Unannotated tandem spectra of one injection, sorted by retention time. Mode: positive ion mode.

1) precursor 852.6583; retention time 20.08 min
183.9763|7.7
195.1803|5.3
283.2960|9.7
286.2690|4.8
464.4073|14.7
490.4349|23.0
524.6165|5.5
536.1329|7.9
579.1667|6.4
595.5986|5.9
603.4280|5.1
669.9536|5.1
712.0134|17.4
734.6564|15.2
735.7484|79.1
764.5560|5.0
792.6105|30.0
793.6399|93.8
794.6924|100.0
795.3393|7.5
811.0050|5.7
817.7216|8.6
820.7657|14.9
832.8338|21.9
833.6464|6.2
834.7419|11.2
835.5938|17.1
843.9883|10.1

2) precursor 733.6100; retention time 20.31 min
184.0963|100.0
185.0831|27.8
186.0970|10.6
609.6174|1.7
715.1298|2.9
715.7342|14.9

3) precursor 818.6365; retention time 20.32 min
184.0825|21.3
478.3849|2.0
504.4288|2.3
550.4464|2.4
577.7158|1.8
578.4699|1.7
677.4886|4.5
690.0171|3.6
758.9678|3.9
759.7419|23.4
760.7698|100.0
783.1282|1.6
789.5231|1.1
800.8714|1.9
818.6347|1.1

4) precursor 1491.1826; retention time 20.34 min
713.7355|2.2
714.6470|1.5
731.6461|56.6
732.6525|39.5
745.7006|3.6
746.7144|2.5
760.6536|83.9
761.6556|59.1
774.6765|8.4
775.6902|6.6
864.7443|1.7
884.7219|1.7
914.9523|1.7
915.8834|1.3
943.7288|100.0
944.7385|77.0
1433.2164|1.8

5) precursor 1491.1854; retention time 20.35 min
713.6485|2.2
731.6941|57.1
745.6557|3.4
760.6769|83.6
774.6934|9.1
863.9048|1.5
884.7047|1.3
914.8481|1.6
943.7338|100.0
1432.3243|1.1

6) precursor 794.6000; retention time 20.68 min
184.1004|93.5
528.4155|1.1
651.8680|13.8
652.6863|100.0
653.6376|80.6
733.6738|1.8
734.6486|17.9
735.6261|6.1

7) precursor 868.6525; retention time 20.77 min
266.0630|1.4
405.3643|1.1
464.5115|2.4
478.3644|1.1
502.3748|23.6
504.3893|1.6
506.5142|11.9
530.4329|1.3
562.3951|1.3
584.3499|5.4
587.6551|1.7
588.4905|2.0
603.6505|2.4
683.7082|2.9
684.4031|1.1
783.3776|1.1
808.6638|32.1
809.6187|28.0
810.6223|100.0
811.2379|2.2
826.7014|1.1
838.8210|1.2
846.8016|1.4
850.8588|1.2

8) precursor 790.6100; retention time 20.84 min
124.9997|3.3
127.0038|1.4
184.0734|100.0
185.0770|40.2
186.0776|41.2
187.0811|9.4
188.0825|1.1

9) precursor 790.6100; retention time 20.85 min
184.0671|100.0
185.0688|38.6
186.0727|32.8
187.1068|5.9
526.5499|1.2
527.5623|1.8

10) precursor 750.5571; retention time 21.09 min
95.0853|1.0
124.9999|2.8
146.9818|6.4
184.0735|100.0
185.0771|23.6
186.0777|8.8
359.2578|1.4
361.2752|1.2
364.2612|1.0
387.2897|5.2
551.3250|1.3
604.5369|2.2
626.5256|3.1

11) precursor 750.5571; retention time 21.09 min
184.0332|100.0
185.0462|18.7
186.0992|3.2
266.2680|1.1
359.2841|4.0
361.3480|2.0
364.2549|21.9
387.2886|12.6
390.2729|8.6
392.3125|11.9
603.5733|2.5
604.7044|1.8
608.6888|1.1
609.6021|2.1
625.5546|63.5
626.5365|42.7
627.2551|1.0
651.6299|5.0
663.4419|11.1
706.4780|5.9
707.5804|4.5
731.7094|1.3
732.5618|8.2

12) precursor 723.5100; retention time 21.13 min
184.0214|28.4
185.0631|8.7
186.0082|10.6
333.2457|3.5
435.4651|3.5
443.5224|4.6
481.4258|5.1
491.2900|5.5
540.6134|4.6
558.5392|4.0
566.0311|3.7
575.4172|4.2
576.6312|12.4
577.6732|9.3
582.6282|7.4
598.6801|36.1
599.5994|75.4
608.6104|9.9
621.2534|3.6
625.6288|42.5
635.8575|5.4
663.4335|68.3
664.6008|100.0
679.6890|9.6
680.6223|5.2
704.8046|10.8
705.6182|28.1
706.6396|24.7

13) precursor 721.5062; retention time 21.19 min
124.9993|2.2
184.0734|100.0
185.0769|25.4
186.0777|17.6
205.8984|1.0
244.2100|1.0
261.8440|1.2
283.3033|1.1
309.3184|1.2
361.2187|1.1
482.0658|1.1
495.1304|1.2
495.3594|1.1
582.1111|1.0
613.4886|1.1
656.8862|1.3
715.5457|1.2

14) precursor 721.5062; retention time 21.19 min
184.0574|100.0
185.1297|28.5
186.2159|13.7
187.1498|1.1
283.3266|1.1
389.1888|1.3
427.2216|1.6
437.4094|1.4
463.2840|2.3
479.4803|2.3
480.5044|8.5
481.4887|1.3
482.4630|2.4
483.5656|1.9
514.3829|1.5
574.7018|1.0
579.5685|1.5
591.3871|1.0
597.6432|5.2
617.5791|1.3
663.7017|1.8
702.6715|1.4
703.8865|4.8

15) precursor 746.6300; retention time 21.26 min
184.0790|100.0
185.1157|16.6
186.1546|1.9
504.4838|1.2
505.5591|2.0
603.7600|4.2
604.6964|8.0
605.6311|57.0
727.7925|1.8
728.7786|8.2

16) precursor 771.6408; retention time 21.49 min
184.0794|100.0
185.0354|2.3
504.3796|2.0
630.5602|1.7
710.6112|2.6
711.5756|20.4
712.5637|4.8
753.6543|11.9

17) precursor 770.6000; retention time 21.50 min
184.0593|39.8
504.3644|3.1
530.3781|1.1
564.5730|2.2
586.5449|1.7
629.5798|5.1
709.6202|8.4
710.5793|100.0
711.5306|31.7

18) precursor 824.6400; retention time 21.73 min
184.0643|100.0
185.0608|22.9
186.0810|6.1
283.3160|1.1
440.4671|1.4
506.5571|1.9
507.4594|1.6
537.5089|1.4
639.6953|1.6
640.6478|9.0
641.7169|10.4
644.7611|2.8
670.8989|1.5
681.9607|7.6
682.7473|3.5
683.7322|1.5
763.7784|2.8
764.6490|36.5
765.6367|62.1
781.6371|6.9
794.6514|2.9
806.7306|1.6

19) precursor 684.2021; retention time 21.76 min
147.0659|8.2
149.0449|39.3
167.0556|5.3
207.0325|10.2
209.0108|2.2
221.0845|52.3
223.0638|8.1
225.0431|33.7
239.0950|16.6
266.2845|35.4
266.9991|9.8
281.0511|19.5
283.2615|2.3
285.0096|24.6
292.3000|8.0
295.1021|2.8
299.0621|17.4
324.9870|3.9
341.0180|99.8
344.9745|1.4
355.0704|68.3
359.0287|100.0
400.9848|19.6
415.0379|3.4
418.9939|6.3
429.0888|32.9
475.0036|7.1
489.0576|2.1

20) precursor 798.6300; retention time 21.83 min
184.0706|100.0
185.0269|11.9
186.0755|1.3
738.6390|2.5
739.6006|1.3
779.7355|1.3
798.6287|7.3

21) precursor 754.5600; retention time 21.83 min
269.1919|1.1
294.2971|1.7
295.3036|2.3
361.2823|20.8
362.2796|26.9
363.2566|8.5
392.3254|86.6
393.2866|100.0
394.2699|29.0
613.6463|1.4
735.5641|40.7
736.5902|24.2
754.5494|1.8

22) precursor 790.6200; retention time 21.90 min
184.0753|100.0
185.0225|16.0
186.0427|1.8
343.2054|2.2
747.5212|10.9

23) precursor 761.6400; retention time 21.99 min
184.0468|100.0
185.0600|24.1
186.0534|9.9
684.6664|1.3
742.8500|4.0
743.7509|19.2

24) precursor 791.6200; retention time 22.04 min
124.9999|3.2
184.0735|100.0
185.0771|26.6
186.0778|13.7
187.0815|1.2

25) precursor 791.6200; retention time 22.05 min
184.0602|100.0
185.0494|27.8
186.0751|14.3
762.1294|3.7
762.7579|1.1

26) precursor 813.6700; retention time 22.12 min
184.0989|100.0
185.0325|16.4
186.0659|2.3
629.6060|1.3
752.6711|1.1
753.6144|7.6
754.7001|1.1
794.7151|22.3
795.7379|6.4

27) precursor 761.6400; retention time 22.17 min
184.0564|100.0
185.0457|23.6
186.0540|6.5
615.6113|1.1
637.6534|1.4
742.7249|4.0
743.6987|11.4

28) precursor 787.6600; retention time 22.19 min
184.0354|100.0
185.0896|19.8
186.0991|5.6
768.7739|9.1
769.7995|14.1

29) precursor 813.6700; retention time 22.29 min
184.0983|100.0
185.1023|23.6
186.1429|4.0
753.5489|2.5
794.8286|16.8
795.8810|16.1

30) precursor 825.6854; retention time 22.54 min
184.0455|100.0
185.0150|4.6
641.6414|2.1
642.7130|3.1
764.6702|1.3
765.6732|15.9
766.6424|24.3
795.4890|2.9
796.3734|1.9
807.7574|16.6

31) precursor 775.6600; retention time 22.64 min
184.0780|100.0
185.0288|18.1
186.0615|3.6
756.8007|15.9
757.7533|7.0

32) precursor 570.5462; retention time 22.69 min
121.1180|5.4
123.1261|4.9
135.1265|9.7
136.1516|1.4
137.1073|6.5
165.2142|2.2
173.1789|1.1
177.1717|1.4
207.2468|5.7
212.2524|1.2
215.1982|2.0
223.2737|1.1
225.2006|57.3
254.3128|29.2
271.3129|11.7
272.3174|100.0
283.1820|3.7
297.3638|1.9
299.2838|49.8
311.3501|2.6
328.3510|15.3
329.0820|1.1
344.4260|1.1
495.5995|1.3
496.6725|9.3
514.5252|2.4
552.2801|3.2
553.4526|8.5

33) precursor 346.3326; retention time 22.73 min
83.1198|3.9
107.0821|6.1
113.1489|2.5
116.1568|3.4
121.0953|19.5
123.1398|4.2
125.0667|3.8
135.1717|16.2
136.1063|6.4
139.1679|4.1
140.1649|2.2
149.0256|11.6
150.1616|3.0
152.1882|1.8
157.2001|2.2
158.1375|5.1
163.1417|3.1
168.1825|2.2
172.2056|4.3
252.1696|2.1
253.3170|6.9
254.2967|53.9
272.2905|100.0
328.3757|9.0
329.2483|5.4

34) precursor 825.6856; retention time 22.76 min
184.0560|100.0
185.0340|1.7
642.5388|2.3
764.6609|1.7
765.6159|12.9
766.5840|23.1
795.8097|1.1
807.6908|22.9

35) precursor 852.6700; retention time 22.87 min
184.0875|100.0
185.0598|15.5
186.0811|2.2
564.5880|1.5
565.6089|1.7
668.7010|2.3
669.6452|1.7
792.6851|13.2
793.7084|9.2
809.7073|2.3

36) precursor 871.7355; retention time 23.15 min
179.1543|4.4
396.2585|4.3
431.4047|3.6
527.2933|4.7
543.2401|3.6
545.4075|3.7
582.4784|4.0
591.8029|3.9
615.5417|5.5
633.4814|5.8
688.6107|100.0
689.8084|8.6
746.6069|9.8
748.7098|11.3
751.7380|3.4
752.8023|4.5
798.0461|3.3
811.4974|3.7
812.6163|39.2
813.7044|53.4
825.6902|16.7
827.4761|16.6
830.7094|3.8
836.7783|4.6
842.0558|11.4
852.9627|5.5
853.8313|16.1
871.7485|83.1

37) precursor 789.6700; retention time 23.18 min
184.0399|100.0
185.0183|16.2
186.0247|2.3
770.7245|16.8
771.6992|5.9

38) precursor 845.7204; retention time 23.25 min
184.1187|88.7
185.1112|10.9
186.1092|8.3
385.3028|25.4
460.4417|35.6
461.4130|24.9
465.2729|8.4
513.5334|6.9
523.6276|7.9
524.5207|7.7
545.9363|9.7
561.4337|7.1
592.3448|8.5
607.4459|21.4
630.5965|26.5
660.5222|19.8
675.7930|7.4
683.7663|20.4
731.3548|7.5
751.4442|10.6
785.5352|12.5
786.7524|27.3
787.9898|27.3
809.6909|28.9
816.5901|98.6
827.7003|100.0
828.7736|12.8
836.9461|18.0

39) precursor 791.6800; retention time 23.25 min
104.1070|1.2
124.9997|3.5
184.0734|100.0
185.0769|29.6
186.0777|25.7
187.0813|5.6

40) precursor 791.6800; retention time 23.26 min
184.0426|100.0
185.0309|36.1
186.0462|28.3
187.1307|4.6
604.7336|2.2
605.7208|2.1
630.7958|2.4
631.6395|3.4
666.5309|1.0
667.7855|1.1
761.7462|1.6
762.6714|1.2
769.7749|7.2
771.0119|1.1
772.7014|19.2
773.7520|9.5
774.6544|1.7
782.7037|2.6
791.6845|9.7

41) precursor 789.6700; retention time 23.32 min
184.0714|100.0
185.0773|18.1
186.0650|3.5
770.7737|17.2
771.7729|8.3

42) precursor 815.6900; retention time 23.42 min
184.0684|100.0
185.0719|24.8
186.0888|8.1
797.6812|32.0
798.3911|1.5

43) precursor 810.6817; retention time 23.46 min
95.0851|1.3
104.1065|1.6
124.9999|2.5
146.9818|20.4
184.0734|100.0
185.0772|4.6
198.0885|3.5
250.2534|1.5
252.2702|1.3
262.2529|6.5
263.2562|4.3
264.2687|15.7
278.2845|3.5
282.2806|1.8
283.2635|2.6
586.5944|1.3
587.6030|1.4
604.6038|2.1
605.6083|2.4
626.5839|84.8
627.5883|70.0
656.8779|1.1
669.6248|1.1
750.5776|31.3
751.5807|31.5
810.6732|4.5

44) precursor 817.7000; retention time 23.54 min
184.0592|100.0
185.0770|25.8
186.0721|10.5
464.4977|1.2
630.7713|1.6
634.7788|1.0
757.7195|2.1
758.8629|2.1
774.6681|3.6
788.7228|1.6
798.8195|2.3
799.8138|14.4

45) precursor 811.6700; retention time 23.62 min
146.9820|11.0
184.0736|10.8
606.6191|2.7
627.5891|2.0
628.6006|60.3
751.5768|2.3
752.5938|100.0
811.6675|24.3

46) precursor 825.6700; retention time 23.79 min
146.9820|8.1
620.6224|2.2
640.6012|8.4
641.6050|35.2
642.6078|72.4
764.5957|1.8
765.5976|33.4
766.5993|100.0
825.6754|25.6

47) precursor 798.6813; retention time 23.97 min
104.1071|1.8
124.9999|3.9
146.9822|1.2
161.9628|1.8
179.9723|1.1
184.0735|100.0
185.0773|6.1
250.2529|1.1
264.2685|10.1
278.2839|2.7
279.2881|1.1
283.2664|1.2
593.5849|1.5
614.6235|1.9
615.6348|1.7
739.5584|2.0

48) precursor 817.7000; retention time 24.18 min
184.0515|100.0
185.1165|28.2
186.0897|9.7
798.9069|2.8
799.8065|27.0

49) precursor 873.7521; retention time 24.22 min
184.1009|41.1
371.2186|9.9
411.4726|11.3
485.1813|13.9
521.4305|8.3
526.3845|9.1
599.5496|34.3
600.5060|12.0
614.5474|15.6
632.9364|22.4
635.5938|47.3
688.7809|14.6
690.1154|10.7
690.8162|41.7
788.5659|9.4
797.8517|13.2
812.6442|10.1
814.1605|35.6
815.0668|29.2
815.8863|60.6
823.5934|16.1
837.9399|96.1
838.7963|38.6
839.7468|10.5
844.8176|10.2
855.2529|54.0
855.8640|100.0
856.6840|56.7

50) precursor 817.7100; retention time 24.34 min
184.0707|100.0
185.0810|23.8
186.0578|8.6
693.6548|2.7
798.8888|2.3
799.8388|28.1

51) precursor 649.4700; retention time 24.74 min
347.1721|5.7
348.2194|6.1
385.2656|6.9
386.2581|10.3
387.2975|2.1
441.4036|43.7
442.3546|100.0
443.3143|21.5
536.4003|2.5
591.4950|3.9
592.4918|38.6
593.4828|14.7

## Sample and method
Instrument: LTQ Velos ETD
Preparation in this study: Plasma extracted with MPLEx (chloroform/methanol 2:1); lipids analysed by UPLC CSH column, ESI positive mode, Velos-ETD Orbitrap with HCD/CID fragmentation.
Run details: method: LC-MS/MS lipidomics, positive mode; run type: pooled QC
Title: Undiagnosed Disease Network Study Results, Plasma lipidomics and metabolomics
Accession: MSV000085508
